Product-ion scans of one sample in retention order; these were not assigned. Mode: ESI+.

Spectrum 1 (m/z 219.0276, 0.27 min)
82.9434 12
84.0689 12
104.1062 100
105.1104 11
115.0381 15
129.9803 10
134.0184 14
149.9521 14
149.9944 21
150.0134 24
150.9959 23
151.9471 11
155.0794 8
159.0492 28
177.0629 13
178.0599 6
180.0124 7
190.0517 9
203.0371 10
205.9829 10

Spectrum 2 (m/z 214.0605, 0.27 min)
90.0542 11
98.9204 6
110.0683 6
154.0563 4
179.0467 6
214.0590 100

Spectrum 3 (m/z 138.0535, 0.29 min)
80.9466 1
93.0441 3
95.0590 1
119.8591 1
121.0401 17
122.0419 2
122.9279 1
130.0487 1
130.0839 1
138.0529 100

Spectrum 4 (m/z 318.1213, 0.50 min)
84.0775 8
86.0936 6
119.0525 7
120.0825 8
123.0451 12
129.1036 8
136.0766 40
137.0453 100
137.0764 7
138.0488 10
147.0794 8
165.0557 14
166.0869 7
170.8804 9
171.1146 10
173.1283 13
182.0834 37
183.0831 12
188.0686 43
189.1239 19
215.1385 15
316.1412 9

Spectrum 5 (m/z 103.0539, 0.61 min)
102.0941 5
103.0542 100

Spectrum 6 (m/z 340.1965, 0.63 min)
86.0948 12
87.0988 4
118.0822 4
129.1020 9
132.1012 100
133.1017 9
144.0491 4
147.0833 4
156.0791 4
166.0860 13
176.0954 4
194.1373 5
202.1049 4
207.0804 4
209.1062 4
223.1536 4
233.1026 5
233.2221 4
245.0325 5
320.6764 4
324.6544 4
338.1819 4

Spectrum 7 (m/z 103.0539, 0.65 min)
102.0458 17
102.0849 2
103.0240 4
103.0536 100

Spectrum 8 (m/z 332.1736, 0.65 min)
120.0809 50
121.0831 6
132.1010 5
149.0608 2
166.0876 100
167.0900 11
186.1223 2
201.1266 3
203.1411 5
217.0834 2
313.1829 2
313.3186 4
330.1740 4

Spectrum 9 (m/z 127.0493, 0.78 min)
84.9598 18
127.0496 100

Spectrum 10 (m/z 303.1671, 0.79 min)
110.0701 28
113.0579 14
133.0574 22
142.0793 12
147.0708 11
158.0804 12
166.0923 25
175.1102 19
187.0669 22
191.0595 13
201.1215 14
203.1110 15
215.1044 14
215.1415 14
228.1350 32
246.1494 12
257.2504 32
270.1278 12
275.2623 17
282.0937 15
285.2800 100
287.2417 14

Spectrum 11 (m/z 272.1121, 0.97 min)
115.0860 8
127.0511 8
135.1130 8
139.0198 7
139.0757 8
144.0993 9
150.0925 7
153.0549 8
155.0824 12
161.0437 10
166.0898 7
173.1019 12
185.1076 12
186.1310 7
203.0053 10
203.0543 10
207.1148 7
211.1097 7
215.1838 7
230.1043 9
256.1691 7
272.1081 100

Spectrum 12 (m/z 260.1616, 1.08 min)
84.0427 16
84.0802 9
86.0954 21
102.0523 7
115.0866 12
129.0655 9
129.1019 9
132.1035 9
143.1190 8
144.1218 7
147.1104 9
148.0562 8
157.1329 9
171.1130 18
195.1114 9
197.1282 48
214.0847 7
223.1297 6
242.1492 57
243.1337 100
244.1488 9
260.1653 60

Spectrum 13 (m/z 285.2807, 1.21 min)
97.0666 17
120.0792 12
123.1151 9
129.1083 10
133.0510 9
135.0291 10
152.0578 100
153.1326 11
157.1224 17
166.0867 21
169.0998 17
187.1679 11
219.2068 17
220.2154 9
233.0887 10
257.2469 58
258.2482 17
260.1268 11
266.1411 12
274.8111 9
275.2624 25
285.2808 80

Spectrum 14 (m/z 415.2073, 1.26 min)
98.0971 12
120.0808 29
126.0533 27
129.1025 17
137.0462 100
138.0545 26
144.0653 23
166.0849 27
168.0675 21
175.8224 13
186.0783 30
187.1064 47
201.1211 15
204.0356 12
204.0862 70
206.0865 11
240.0498 17
247.1391 13
249.1236 17
250.1293 91
369.1138 12
413.2081 12

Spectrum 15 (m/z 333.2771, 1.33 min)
86.0961 3
120.0807 59
121.0807 6
129.1019 4
130.0617 4
131.0502 3
147.0776 4
148.0625 3
166.0879 100
167.0923 11
173.1325 4
197.1296 5
200.1351 4
203.0681 4
215.1408 3
217.0865 5
243.1438 3
287.2382 3
299.1569 4
331.1917 6
331.2638 14
333.2801 14

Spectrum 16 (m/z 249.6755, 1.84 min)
86.0957 100
87.0986 9
112.0860 5
114.1005 2
115.0849 3
116.0716 5
130.0975 6
136.0748 3
140.0831 8
147.1171 4
158.0951 9
170.0626 2
175.1200 56
176.1214 8
185.0747 3
199.1815 88
200.1836 12
227.1774 25
228.1809 8
230.1541 2
248.1142 6
248.1527 3

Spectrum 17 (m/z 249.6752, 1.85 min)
84.0435 2
84.0784 3
86.0955 100
87.0979 6
104.0518 2
115.0883 4
116.0690 3
118.0878 3
129.1044 3
140.0808 6
158.0930 5
170.0567 3
175.1197 61
176.1207 7
185.0707 3
195.1145 3
199.1817 85
200.1842 15
212.1397 4
227.1764 31
228.1808 6
248.1094 5

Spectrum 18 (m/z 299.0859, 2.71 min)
86.0948 20
120.0799 4
132.1019 7
136.0517 3
139.0483 4
143.1180 18
156.0804 4
171.1120 6
181.0758 5
186.0987 5
211.1250 7
213.0480 17
226.0543 3
252.1666 4
255.0959 31
256.1009 4
257.0969 5
261.1574 4
262.8042 3
297.1786 13
297.2124 5
299.0850 100

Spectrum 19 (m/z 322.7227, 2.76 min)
75.0532 4
86.0950 57
129.1028 9
130.0859 5
136.0771 4
142.1234 4
143.1186 100
144.1213 7
147.1130 20
164.0720 15
171.1145 39
172.1166 7
182.0824 27
183.0893 4
187.1457 20
197.1293 4
215.1399 7
216.1414 5
260.1994 14
294.2112 6
310.2159 4
322.7216 11

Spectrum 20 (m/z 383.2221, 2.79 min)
84.0788 16
86.0586 9
86.0947 18
104.0523 53
110.0726 12
120.0797 26
147.1127 17
149.0783 14
197.1323 8
215.1617 12
219.1505 13
246.1854 8
260.1054 14
299.6879 10
345.1457 12
359.2249 11
363.1556 15
373.1968 15
374.7082 14
381.1634 25
381.2445 9
383.2200 100

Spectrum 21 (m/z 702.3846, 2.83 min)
86.0954 31
129.1025 35
136.0780 15
159.0942 8
185.1670 33
199.1079 8
201.1227 11
202.0831 9
213.1612 20
215.1407 39
227.1025 12
229.1544 12
315.1657 10
327.2018 11
371.1508 10
499.2462 23
662.3259 8
698.8463 15
699.3704 17
700.3364 10
700.3887 13
702.3851 100

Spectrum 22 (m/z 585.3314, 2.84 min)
86.0963 29
129.1021 33
136.0747 13
185.0584 10
202.0828 13
212.1391 8
213.1234 9
215.1423 9
217.1168 8
230.0775 37
230.1535 18
298.1429 9
300.1908 32
343.1610 16
386.1828 7
398.2333 7
529.3320 9
582.2620 10
582.2957 11
583.2991 8
583.3358 10
585.3312 100

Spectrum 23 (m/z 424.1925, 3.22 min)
86.0966 12
102.0538 5
120.0801 10
124.0750 6
136.0762 5
168.1384 5
180.1031 71
181.1073 7
196.1365 8
201.1245 9
207.1156 10
229.1602 7
244.1649 8
301.1554 7
303.1724 100
304.1755 17
305.1734 5
333.2105 4
386.2192 4
408.2211 4
422.2652 5
422.2921 6

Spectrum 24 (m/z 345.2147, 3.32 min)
85.0382 100
109.0993 22
119.0854 16
120.0770 15
130.1042 12
155.0852 25
155.1051 39
168.0692 16
173.1167 45
175.0877 14
197.1248 12
201.1476 76
207.1522 12
222.1391 13
266.2661 12
326.2357 12
327.2461 15
329.8715 14
335.1816 16
343.1625 16
343.2192 29
345.2157 91

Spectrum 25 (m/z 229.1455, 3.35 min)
116.0698 10
134.1045 12
140.0772 18
157.0966 9
163.1321 9
165.1282 14
175.1110 8
180.0983 10
182.1213 11
183.0392 14
183.1191 10
186.1542 15
187.1436 10
189.1351 10
193.1207 9
204.9627 9
205.0108 8
205.1435 9
210.1202 8
210.1383 8
211.1523 8
229.1465 100

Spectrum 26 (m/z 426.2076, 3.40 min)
84.0809 4
86.0950 9
110.0694 5
120.0802 9
129.1037 5
136.0773 5
147.1102 5
153.0937 3
156.0677 3
157.1332 4
180.1032 100
181.1094 9
183.1541 4
185.1359 5
199.1829 3
229.1526 8
305.1852 37
306.1896 8
423.5184 4
424.1899 17
424.2292 7
424.2637 5

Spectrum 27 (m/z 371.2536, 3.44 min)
86.0950 25
120.0786 14
136.0731 10
144.0977 7
146.0933 12
147.1201 8
180.0951 8
180.1392 19
198.1500 11
208.1105 9
229.1576 13
251.1648 8
275.1952 14
276.1685 8
315.1994 8
317.2125 10
336.2369 11
341.2179 8
351.2255 7
369.2389 43
369.2742 10
371.2564 100

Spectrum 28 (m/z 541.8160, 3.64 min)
86.0944 74
104.0549 20
120.0803 55
121.0834 19
129.1009 57
130.0641 17
136.0767 46
159.0932 21
173.1287 26
199.1790 42
213.1650 17
227.1784 51
229.1212 19
229.1562 24
295.1611 19
428.7328 93
429.2374 66
454.2549 17
486.3032 17
539.2903 21
540.2786 21
541.8174 100

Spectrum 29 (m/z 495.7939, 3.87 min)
86.0946 53
120.0815 52
127.0891 20
130.0669 21
130.0830 18
147.1141 18
159.0903 41
165.1032 13
183.1163 13
184.0698 18
211.0723 13
211.1474 13
233.1583 14
243.1280 13
273.1864 15
334.1680 15
369.1808 23
390.1989 13
410.7431 22
490.6564 13
494.2625 19
495.7933 100

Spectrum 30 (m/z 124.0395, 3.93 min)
95.0498 5
124.0395 100

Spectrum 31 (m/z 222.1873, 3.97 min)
103.9140 12
109.0418 9
130.0710 8
131.0860 4
149.1341 12
159.0856 6
161.1359 6
166.1229 8
179.1220 10
188.1215 7
195.0683 6
200.1583 9
205.1975 5
213.1030 5
214.0614 6
222.1889 100

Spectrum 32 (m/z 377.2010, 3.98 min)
81.0681 21
84.0783 27
95.0480 16
99.0780 30
124.0752 16
125.0955 15
133.0982 18
151.1115 20
171.1036 16
179.1453 19
189.1135 37
209.1216 30
245.1387 68
259.2046 19
270.1963 15
271.1187 16
277.2176 100
278.2166 32
295.2244 35
299.2048 19
339.2327 24
357.2397 23

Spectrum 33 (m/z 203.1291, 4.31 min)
93.0684 7
97.0600 4
111.0791 8
132.1024 6
157.0888 5
158.0945 11
160.9706 10
162.1000 8
167.1434 5
171.0811 6
175.1010 7
187.1028 4
188.1196 8
203.1303 100

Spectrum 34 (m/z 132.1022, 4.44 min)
86.0957 89
132.1020 100

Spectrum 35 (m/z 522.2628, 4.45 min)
86.0963 39
101.0706 21
104.0530 59
129.1037 22
134.0454 40
145.1030 23
159.0913 36
166.0873 27
175.0857 22
221.1446 28
276.0996 33
281.1113 22
284.1671 23
327.1765 22
439.7172 27
450.7331 22
507.4868 25
519.2465 25
519.3088 30
520.2475 29
520.3002 41
522.2626 100

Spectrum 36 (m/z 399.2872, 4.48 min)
122.1018 6
139.1129 8
145.1048 7
147.1163 9
161.1422 8
164.1111 6
177.1238 10
180.1393 9
194.1530 8
197.1333 6
213.1038 6
223.1597 6
226.1809 24
240.1964 21
272.1328 15
289.1243 7
295.2443 6
310.1032 7
319.1237 7
348.1671 9
397.2559 26
399.2848 100

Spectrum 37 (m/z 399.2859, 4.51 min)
86.0942 10
95.0494 5
177.1293 7
191.1445 5
194.1555 7
215.1275 6
219.1326 8
226.1832 13
227.1830 10
264.1253 6
272.1272 8
292.2325 6
301.2221 6
322.2719 5
351.2551 6
381.2346 9
382.2071 6
383.2116 7
397.1276 6
397.2551 15
397.7193 13
399.2866 100

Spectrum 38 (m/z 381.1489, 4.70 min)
86.0957 22
120.0798 31
145.1003 25
166.0861 18
176.1212 19
182.0517 30
206.0644 74
247.1367 23
250.1110 24
252.0658 18
257.2000 22
289.1348 47
293.2242 20
318.1853 21
321.2589 21
329.1763 19
335.1395 38
336.1416 19
360.3637 21
362.2432 17
379.2211 59
381.1469 100

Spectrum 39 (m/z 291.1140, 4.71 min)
81.0697 9
109.1037 12
111.0821 10
116.0686 10
135.0833 8
149.0115 14
179.1129 21
193.1039 10
198.0811 13
224.1078 9
232.1219 8
237.1749 9
241.1299 14
243.1151 13
243.1319 14
260.1424 10
261.1438 9
268.1389 9
272.1595 13
275.2053 16
281.2076 9
289.0979 100

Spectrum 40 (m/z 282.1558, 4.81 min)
81.0731 64
83.0918 51
87.0267 59
111.1173 74
122.0211 100
135.1160 47
137.1308 64
142.1583 55
149.0117 62
149.1353 74
156.9842 51
164.1525 59
197.0548 62
223.1720 57
237.1561 59
245.1640 60
247.1092 53
257.2481 59
258.1679 62
260.7090 62
261.8765 72
262.1398 55

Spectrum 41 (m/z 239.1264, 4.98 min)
81.0713 7
95.0868 11
100.9901 9
113.0621 5
115.1115 9
121.0975 7
123.0805 7
149.0129 10
155.1082 10
159.0350 9
163.0349 9
193.9042 5
205.0352 8
220.0898 9
221.1928 7
233.1278 9
239.1293 100

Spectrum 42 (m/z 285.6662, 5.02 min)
81.0685 9
95.0842 11
161.1340 11
170.0783 12
178.0925 11
184.0979 11
200.1133 11
206.1136 16
215.1206 39
217.1162 13
224.1279 100
233.1336 56
242.1378 42
245.1433 10
251.1395 32
252.1447 10
257.2453 9
260.1505 31
263.1551 16
272.1558 44
274.1548 30
283.1596 17

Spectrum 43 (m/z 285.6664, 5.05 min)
87.0838 12
104.9991 13
149.1338 21
162.0210 22
180.1501 18
200.1162 13
203.1357 19
206.1166 27
207.0631 12
215.1217 29
224.1239 100
233.0976 15
233.1286 62
242.1361 51
247.0926 14
251.1506 19
260.1436 29
263.1458 20
272.1554 21
273.1201 16
273.1444 13
283.1666 18

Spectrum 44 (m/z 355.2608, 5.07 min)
93.0679 48
117.0746 43
125.0996 44
143.0849 43
147.1217 40
151.1139 44
159.1170 75
161.1347 73
179.1093 49
183.1451 56
191.1468 52
199.1466 87
213.1644 41
243.1818 44
247.1682 58
273.1886 79
274.1879 43
317.2249 48
323.1682 46
335.1883 40
337.2296 55
353.2361 100

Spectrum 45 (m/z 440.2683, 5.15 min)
109.1001 30
147.1161 20
189.1123 51
205.1646 21
217.1424 23
277.2201 88
278.2210 32
295.2297 56
296.2268 22
305.2471 23
307.1917 19
307.2654 54
308.2693 26
323.2625 100
324.2661 18
333.1816 19
347.2595 20
351.1850 29
352.1963 26
405.2264 86
438.2548 27
438.3204 19

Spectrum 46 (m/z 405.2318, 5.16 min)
99.0787 56
125.0955 46
135.1156 23
145.1038 21
159.1188 29
171.1007 23
183.1207 21
251.1851 22
277.2155 100
295.2285 43
307.2432 25
323.2297 37
323.2587 41
335.2364 30
353.2499 69
354.2570 43
369.2472 36
371.2584 67
389.2706 32
390.2759 24
403.2511 28
403.2997 28

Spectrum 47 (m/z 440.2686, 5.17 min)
81.0681 16
95.0844 20
99.0783 13
107.0857 12
121.1043 14
125.0965 17
135.1149 13
151.1120 12
161.1346 11
179.1419 19
189.1122 46
277.2185 66
295.2270 43
296.2292 12
305.2483 24
307.2656 48
308.2690 15
323.2596 100
324.2610 15
333.1774 12
405.2282 49
440.2710 15

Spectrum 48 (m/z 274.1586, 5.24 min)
131.9825 13
135.1152 26
145.1014 20
147.1293 12
155.0730 12
163.1183 17
181.1216 26
191.1073 24
195.1364 30
201.1163 16
209.1194 38
214.1140 30
224.1252 16
227.1275 83
228.9516 12
255.1127 18
255.1594 100
256.1655 40
260.8474 15
263.1504 18
272.1652 23
274.1601 24

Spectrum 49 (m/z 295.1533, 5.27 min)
107.0873 11
109.0996 11
121.0982 14
160.9786 11
178.1221 11
184.0659 12
186.0892 11
197.0788 13
203.0617 11
214.1014 12
219.1437 11
221.0262 16
221.1495 11
244.1527 15
247.1721 11
273.1428 12
275.1186 12
277.2194 28
279.2358 21
282.1469 11
293.2132 15
295.1556 100

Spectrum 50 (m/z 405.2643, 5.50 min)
93.0701 37
105.0696 33
107.0468 35
107.0857 58
121.1029 42
135.1183 77
163.1098 36
177.1338 47
191.1075 41
213.1602 36
227.1295 56
245.1417 80
321.2409 55
323.2002 48
353.2467 90
359.2598 34
367.2167 47
369.2461 92
371.2564 88
387.2530 77
403.2744 33
405.2693 100

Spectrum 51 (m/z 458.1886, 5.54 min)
135.1176 24
140.1490 26
152.0696 24
173.1228 24
176.1456 24
201.1504 40
258.2063 30
259.2072 41
277.2151 25
305.2481 26
306.2580 23
323.2591 100
325.2156 32
335.1911 55
336.1919 32
341.2463 25
353.1951 29
438.2285 24
439.2313 37
455.3129 37
456.2472 29
456.3136 33

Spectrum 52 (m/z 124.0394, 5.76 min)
100.0285 2
124.0395 100

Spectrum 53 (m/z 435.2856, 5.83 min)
115.0563 6
125.0937 7
136.1270 5
139.0502 51
158.1514 4
167.1004 4
293.2092 5
305.2463 7
321.1978 5
323.2541 6
353.2508 5
404.1913 4
412.2094 5
413.7287 5
415.3206 13
419.2436 10
432.7833 27
433.1526 5
433.2137 7
433.2432 7
433.2943 27
435.2888 100

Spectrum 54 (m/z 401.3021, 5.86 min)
119.0875 52
147.1168 24
154.0027 26
161.1372 20
173.1336 24
195.1405 22
240.1991 52
258.2102 21
279.2335 53
294.2299 22
322.2778 100
323.2749 44
348.2562 37
349.2720 21
383.2960 76
383.3380 24
392.7538 20
399.1791 21
399.2362 23
399.2935 46
399.3300 51
401.3039 23

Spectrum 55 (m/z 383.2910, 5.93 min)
85.0261 6
123.1221 13
140.1440 10
144.1013 7
148.1207 6
153.0924 8
169.1341 12
171.1060 7
183.1523 9
195.1839 7
211.1476 8
217.1220 7
226.1922 7
268.1433 7
279.2383 7
301.1729 7
317.2070 7
322.2777 15
323.2796 7
381.1325 8
381.2598 33
383.2880 100

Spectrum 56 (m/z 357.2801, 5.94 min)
119.0870 20
121.1042 9
129.0739 7
133.1009 15
135.1156 10
145.0990 9
147.1199 20
151.1537 7
165.1651 8
213.1685 10
215.1821 13
223.1676 11
243.2101 8
291.2019 9
305.1238 7
309.0995 7
312.1605 7
322.2529 7
339.2681 8
355.1870 10
355.2404 16
357.2790 100

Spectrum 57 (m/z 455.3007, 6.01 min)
85.0273 5
95.0834 3
121.1029 3
133.1030 5
135.1170 5
146.0256 3
147.1142 3
155.1060 3
156.1096 3
251.2004 4
277.2126 3
321.2432 3
359.2703 3
379.2446 3
399.2876 3
421.2532 4
421.2973 4
452.3286 3
452.7889 3
453.2908 3
453.3312 4
455.2997 100

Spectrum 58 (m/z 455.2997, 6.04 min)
81.0678 2
131.0842 3
223.1663 2
251.2002 3
259.1761 2
277.2079 2
295.2286 2
303.1938 3
321.2492 2
323.1715 2
357.2680 3
380.1983 2
417.2910 2
435.3119 2
436.0467 2
439.2581 2
452.3540 2
453.0652 2
453.1876 21
453.2423 4
453.2882 3
455.2990 100

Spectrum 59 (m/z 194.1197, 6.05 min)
121.1053 14
135.0450 21
135.0697 5
167.1521 10
170.9614 10
176.1423 11
189.9723 10
194.1204 100

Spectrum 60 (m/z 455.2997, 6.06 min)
109.0563 1
163.1460 2
173.1165 1
199.1138 1
235.1359 1
251.2044 3
257.1605 2
277.2139 5
280.2523 2
293.2128 2
321.2431 2
342.2007 1
371.2660 2
399.2663 2
401.2739 1
421.2533 2
429.7378 1
439.3590 2
453.1891 15
453.2827 3
453.3247 2
455.2989 100

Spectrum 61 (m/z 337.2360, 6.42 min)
81.0676 13
116.0673 11
120.0411 14
131.0538 18
138.1005 20
145.0856 13
159.0368 11
179.1141 16
181.9935 16
182.0476 12
192.1866 14
205.1055 12
260.9406 13
289.1499 14
317.1597 12
317.2253 17
319.2297 15
331.2161 12
331.6512 22
335.1898 36
335.2159 39
337.2368 100

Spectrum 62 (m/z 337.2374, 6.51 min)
81.0731 18
86.8804 13
96.0888 13
99.0843 18
130.0482 13
153.0886 26
173.1177 14
273.1814 16
281.1591 15
298.1501 13
299.1833 16
300.1890 15
301.2128 14
309.1938 15
315.1389 15
319.2369 14
319.2916 14
330.1973 18
335.1626 18
335.1774 24
335.2144 100
337.2339 71

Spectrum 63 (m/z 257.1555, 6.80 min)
95.0854 24
140.9201 12
157.0214 15
170.0810 14
175.0881 15
177.0871 18
184.0955 23
191.0756 24
195.1389 14
197.1061 29
204.1123 39
205.1462 13
216.1276 18
225.1371 100
233.1316 32
234.1373 90
237.1430 42
239.1532 17
246.1539 15
247.1030 13
249.1182 17
251.1074 15

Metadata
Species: Mus musculus
Instrument: maXis
Preparation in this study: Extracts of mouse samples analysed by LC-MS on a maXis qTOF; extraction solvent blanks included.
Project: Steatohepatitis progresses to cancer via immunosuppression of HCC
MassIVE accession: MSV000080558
